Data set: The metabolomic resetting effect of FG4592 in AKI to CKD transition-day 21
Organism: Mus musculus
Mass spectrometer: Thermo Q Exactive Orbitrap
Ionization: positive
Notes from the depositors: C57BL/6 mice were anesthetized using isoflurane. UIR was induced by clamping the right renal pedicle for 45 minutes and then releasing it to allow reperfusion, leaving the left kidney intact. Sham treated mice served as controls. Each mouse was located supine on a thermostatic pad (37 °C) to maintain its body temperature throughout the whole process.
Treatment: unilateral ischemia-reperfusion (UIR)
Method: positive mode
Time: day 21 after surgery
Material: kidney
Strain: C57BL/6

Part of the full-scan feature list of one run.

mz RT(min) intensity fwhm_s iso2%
89.5 12.29 5.7e5 45 -
98.1 12.29 3.5e5 7 -
357.3 12.29 3.4e5 9 -
150.1 12.29 3.2e5 6 -
341.3 12.32 3.8e6 6 -
131.5 12.32 3.5e6 29 -
116.1 12.32 2.6e6 9 -
524.4 12.32 1.7e6 24 -
90.1 12.32 1.3e6 10 -
88.1 12.32 6.6e5 108 -
111.5 12.32 5.7e5 27 -
129.1 12.32 4.5e5 18 -
385.3 12.34 3.2e6 7 -
469.3 12.34 1.9e6 7 -
101.1 12.34 1.6e6 21 -
290.3 12.34 1.4e6 6 -
441.3 12.34 1.2e6 4 -
156.1 12.34 9.3e5 4 -
338.2 12.34 8.9e5 9 -
186.2 12.34 7.6e5 10 -
110.5 12.34 6.1e5 9 -
128.1 12.34 6.0e5 9 -
132.0 12.34 5.9e5 9 -
158.1 12.34 5.6e5 56 -
181.1 12.34 5.1e5 12 -
196.0 12.34 4.8e5 33 -
143.1 12.34 4.0e5 10 -
206.1 12.34 3.6e5 32 -
121.1 12.34 3.2e5 7 -
285.3 12.34 3.0e5 15 -
573.4 12.34 2.5e5 9 -
168.1 12.34 2.4e5 9 -
499.3 12.34 2.4e5 15 -
122.1 12.34 2.3e5 39 -
103.1 12.34 2.2e5 12 -
714.5 12.34 2.1e5 12 -
112.0 12.37 3.3e6 6 -
364.3 12.37 2.6e6 6 -
224.0 12.37 1.0e6 100 -
339.2 12.37 9.3e5 8 -
107.1 12.37 5.4e5 13 -
187.1 12.37 3.7e5 9 -
185.1 12.37 3.4e5 6 -
378.2 12.37 3.2e5 6 -
129.1 12.37 3.1e5 102 -
392.3 12.37 2.9e5 54 -
113.0 12.39 1.8e6 20 -
114.1 12.39 1.2e6 13 -
111.5 12.39 1.0e6 35 -
90.5 12.39 7.2e5 21 -
153.1 12.39 4.6e5 12 -
237.2 12.39 3.4e5 5 -
400.3 12.39 2.9e5 6 -
139.1 12.39 2.5e5 16 -
450.4 12.42 3.8e6 9 -
318.3 12.42 3.4e6 8 -
132.1 12.42 2.7e6 11 -
219.2 12.42 1.6e6 5 -
142.0 12.42 1.3e6 60 -
84.1 12.42 1.0e6 11 -
128.1 12.42 8.5e5 16 -
333.3 12.42 4.3e5 9 -
186.1 12.42 3.7e5 6 -
160.1 12.42 3.0e5 15 -
570.3 12.42 2.8e5 24 -
130.5 12.42 2.8e5 18 -
140.1 12.42 2.8e5 13 -
186.1 12.42 2.7e5 18 -
100.1 12.42 2.3e5 12 -
585.5 12.42 2.3e5 15 -
154.0 12.42 2.3e5 24 -
118.1 12.44 3.3e6 9 29
296.2 12.44 1.5e6 9 -
254.2 12.44 7.1e5 9 -
128.1 12.44 7.0e5 11 -
314.2 12.44 3.7e5 6 -
300.3 12.44 3.3e5 8 -
98.1 12.44 2.4e5 6 -
524.4 12.47 2.8e6 27 -
205.1 12.47 2.2e6 15 -
236.2 12.47 1.4e6 4 -
618.4 12.47 1.4e6 4 -
111.0 12.47 1.3e6 6 -
508.4 12.47 9.3e5 12 -
391.3 12.47 9.0e5 33 -
482.4 12.47 7.3e5 28 -
255.1 12.47 6.7e5 6 -
223.1 12.47 5.8e5 209 -
188.1 12.47 4.7e5 7 -
141.1 12.47 4.4e5 18 -
224.1 12.47 4.3e5 4 -
485.3 12.47 3.9e5 10 -
727.4 12.47 3.6e5 6 -
338.3 12.47 3.1e5 12 -
467.3 12.47 2.7e5 13 -
782.6 12.47 2.1e5 18 -
808.4 12.49 2.6e6 6 8
526.3 12.49 2.0e6 12 -
345.2 12.49 1.6e6 6 -
111.0 12.49 1.4e6 6 -
